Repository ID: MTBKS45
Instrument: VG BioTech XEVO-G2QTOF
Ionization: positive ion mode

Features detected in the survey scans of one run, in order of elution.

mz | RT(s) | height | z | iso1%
339.346 | 659 | 3.1e2 | - | -
282.270 | 659 | 4.5e2 | - | -
790.591 | 659 | 4.4e2 | - | -
283.262 | 659 | 2.8e2 | - | -
655.273 | 660 | 4.3e2 | 1 | 49
615.409 | 660 | 3.9e2 | 1 | 64
562.333 | 660 | 2.8e2 | - | -
599.409 | 660 | 6.5e2 | - | -
571.464 | 660 | 5.0e2 | - | -
615.486 | 660 | 4.2e2 | - | -
271.190 | 660 | 4.1e2 | - | -
381.245 | 660 | 3.7e2 | - | -
155.107 | 660 | 2.9e2 | - | -
443.325 | 660 | 2.8e2 | - | -
615.398 | 660 | 5.3e2 | - | -
199.183 | 660 | 4.5e2 | - | -
199.178 | 660 | 4.2e2 | - | -
606.358 | 660 | 3.8e2 | - | -
513.414 | 660 | 3.4e2 | - | -
527.428 | 660 | 4.7e2 | - | -
469.395 | 660 | 3.9e2 | - | -
615.477 | 660 | 3.0e2 | - | -
334.306 | 660 | 2.8e2 | - | -
133.082 | 660 | 4.1e2 | - | -
352.320 | 660 | 3.0e2 | - | -
791.596 | 660 | 2.8e2 | - | -
747.568 | 661 | 4.4e2 | - | -
182.191 | 661 | 4.3e2 | - | -
473.348 | 661 | 2.8e2 | - | -
275.258 | 661 | 3.6e2 | - | -
429.323 | 661 | 3.1e2 | - | -
195.123 | 661 | 3.2e2 | - | -
142.097 | 661 | 4.1e2 | - | -
408.365 | 661 | 3.9e2 | - | -
401.268 | 661 | 3.3e2 | - | -
439.383 | 661 | 3.3e2 | - | -
336.310 | 661 | 2.9e2 | - | -
767.496 | 661 | 2.9e2 | - | -
445.123 | 661 | 6.0e2 | - | -
465.389 | 661 | 3.2e2 | - | -
320.282 | 661 | 2.9e2 | - | -
527.442 | 661 | 4.4e2 | - | -
282.282 | 661 | 4.3e2 | - | -
424.370 | 661 | 3.8e2 | - | -
451.357 | 661 | 3.5e2 | - | -
275.264 | 661 | 2.8e2 | - | -
407.329 | 661 | 4.8e2 | - | -
703.528 | 661 | 4.5e2 | - | -
385.290 | 661 | 2.7e2 | - | -
747.558 | 661 | 3.4e2 | - | -
251.186 | 661 | 4.0e2 | - | -
547.363 | 661 | 3.9e2 | - | -
679.440 | 662 | 4.9e2 | - | -
378.330 | 662 | 3.7e2 | - | -
236.170 | 662 | 2.8e2 | - | -
443.334 | 662 | 5.5e2 | - | -
151.096 | 662 | 3.7e2 | - | -
439.384 | 662 | 3.1e2 | - | -
338.340 | 662 | 6.9e2 | 1 | 32
723.463 | 662 | 3.2e2 | - | -
179.064 | 662 | 2.7e2 | - | -
392.289 | 662 | 2.9e2 | - | -
175.135 | 662 | 2.8e2 | - | -
723.472 | 662 | 5.7e2 | 1 | 30
391.279 | 662 | 4.6e2 | - | -
251.183 | 662 | 3.7e2 | - | -
468.377 | 662 | 3.3e2 | - | -
790.578 | 662 | 3.3e2 | - | -
679.432 | 663 | 5.6e2 | - | -
133.080 | 663 | 4.0e2 | - | -
547.373 | 663 | 3.6e2 | - | -
415.284 | 663 | 3.1e2 | - | -
465.377 | 663 | 4.8e2 | - | -
207.159 | 663 | 4.6e2 | - | -
503.339 | 663 | 5.5e2 | - | -
616.403 | 663 | 4.8e2 | - | -
112.087 | 663 | 2.8e2 | - | -
381.240 | 663 | 4.8e2 | - | -
661.412 | 663 | 3.4e2 | 1 | 58
512.414 | 663 | 3.0e2 | 1 | 37
616.427 | 663 | 3.0e2 | - | -
354.282 | 663 | 6.6e2 | - | -
702.553 | 663 | 6.6e2 | - | -
452.392 | 663 | 5.7e2 | - | -
354.293 | 663 | 6.1e2 | - | -
600.414 | 663 | 5.3e2 | 1 | 37
465.384 | 663 | 4.4e2 | - | -
381.253 | 663 | 3.5e2 | - | -
279.159 | 663 | 3.3e2 | - | -
355.289 | 663 | 3.3e2 | - | -
103.955 | 663 | 2.9e2 | - | -
391.287 | 663 | 5.8e2 | - | -
655.264 | 663 | 3.7e2 | - | -
102.091 | 663 | 2.9e2 | - | -
439.383 | 663 | 4.5e2 | - | -
271.187 | 664 | 4.0e2 | - | -
399.311 | 664 | 6.1e2 | 1 | 36
249.206 | 664 | 4.1e2 | - | -
111.023 | 664 | 3.3e2 | - | -
149.932 | 664 | 3.3e2 | - | -
635.423 | 664 | 5.5e2 | - | -
394.354 | 664 | 4.9e2 | - | -
415.274 | 664 | 3.0e2 | - | -
350.327 | 664 | 2.8e2 | - | -
663.467 | 664 | 2.9e2 | - | -
496.422 | 664 | 2.8e2 | - | -
182.192 | 664 | 4.7e2 | - | -
554.454 | 664 | 4.2e2 | - | -
452.382 | 664 | 4.0e2 | - | -
375.212 | 664 | 2.9e2 | - | -
655.275 | 664 | 6.8e2 | - | -
548.368 | 664 | 3.7e2 | - | -
338.348 | 664 | 3.5e2 | - | -
279.157 | 664 | 3.4e2 | - | -
207.157 | 664 | 3.0e2 | - | -
531.393 | 664 | 4.6e2 | - | -
158.096 | 664 | 3.1e2 | - | -
510.437 | 664 | 3.0e2 | - | -
422.380 | 665 | 5.8e2 | - | -
415.283 | 665 | 5.7e2 | - | -
653.264 | 665 | 3.7e2 | - | -
747.569 | 665 | 3.5e2 | - | -
420.368 | 665 | 3.4e2 | - | -
465.376 | 665 | 6.5e2 | - | -
767.490 | 665 | 3.8e2 | - | -
199.182 | 665 | 4.0e2 | - | -
279.162 | 665 | 2.8e2 | - | -
466.410 | 665 | 3.6e2 | 1 | 37
509.406 | 665 | 3.4e2 | - | -
693.186 | 665 | 6.4e2 | - | -
487.368 | 665 | 5.7e2 | - | -
249.202 | 665 | 3.3e2 | - | -
378.329 | 665 | 6.3e2 | 1 | 19
422.385 | 665 | 4.8e2 | - | -
282.273 | 665 | 3.2e2 | - | -
444.338 | 665 | 3.1e2 | - | -
591.392 | 665 | 6.8e2 | - | -
271.189 | 665 | 3.9e2 | - | -
352.328 | 665 | 3.7e2 | - | -
780.246 | 665 | 3.0e2 | - | -
781.250 | 665 | 2.8e2 | - | -
443.344 | 666 | 6.6e2 | - | -
361.239 | 666 | 5.2e2 | 1 | 25
111.021 | 666 | 3.5e2 | - | -
731.135 | 666 | 3.4e2 | - | -
710.205 | 666 | 5.8e2 | 1 | 57
452.393 | 666 | 3.0e2 | - | -
693.175 | 666 | 6.1e2 | - | -
394.357 | 666 | 6.4e2 | - | -
338.342 | 666 | 4.6e2 | - | -
229.141 | 666 | 4.5e2 | - | -
571.449 | 666 | 5.7e2 | 1 | 36
415.277 | 666 | 5.0e2 | - | -
466.402 | 666 | 3.0e2 | - | -
680.437 | 667 | 4.0e2 | - | -
466.412 | 667 | 3.3e2 | - | -
444.338 | 667 | 3.2e2 | - | -
465.372 | 667 | 3.1e2 | - | -
575.411 | 667 | 5.7e2 | - | -
636.411 | 667 | 3.7e2 | - | -
175.134 | 667 | 2.9e2 | - | -
279.160 | 667 | 2.8e2 | - | -
746.550 | 667 | 2.8e2 | - | -
615.410 | 667 | 3.3e2 | - | -
371.255 | 667 | 3.0e2 | 1 | 36
215.127 | 667 | 2.8e2 | - | -
219.173 | 667 | 4.4e2 | - | -
187.127 | 667 | 3.4e2 | - | -
195.125 | 667 | 2.8e2 | - | -
422.353 | 667 | 3.4e2 | - | -
767.481 | 667 | 3.1e2 | - | -
273.169 | 667 | 5.4e2 | - | -
146.983 | 667 | 4.6e2 | - | -
615.479 | 667 | 4.6e2 | - | -
400.310 | 667 | 3.2e2 | - | -
636.427 | 667 | 2.9e2 | - | -
289.148 | 667 | 2.8e2 | - | -
531.388 | 668 | 5.4e2 | - | -
592.392 | 668 | 5.1e2 | - | -
182.193 | 668 | 3.7e2 | - | -
488.358 | 668 | 3.0e2 | - | -
619.435 | 668 | 3.2e2 | - | -
371.265 | 668 | 3.2e2 | - | -
338.342 | 668 | 3.1e2 | - | -
352.321 | 668 | 4.7e2 | - | -
531.382 | 668 | 4.4e2 | - | -
378.333 | 668 | 3.8e2 | - | -
151.098 | 668 | 3.1e2 | - | -
465.386 | 668 | 4.1e2 | 1 | 38
249.206 | 668 | 3.9e2 | - | -
548.360 | 668 | 3.0e2 | - | -
422.392 | 668 | 4.0e2 | - | -
466.410 | 668 | 4.8e2 | 1 | 24
460.312 | 668 | 3.5e2 | - | -
378.325 | 668 | 5.2e2 | - | -
394.352 | 669 | 5.8e2 | - | -
273.165 | 669 | 5.1e2 | - | -
171.154 | 669 | 4.3e2 | - | -
182.192 | 669 | 3.2e2 | - | -
702.526 | 669 | 5.1e2 | - | -
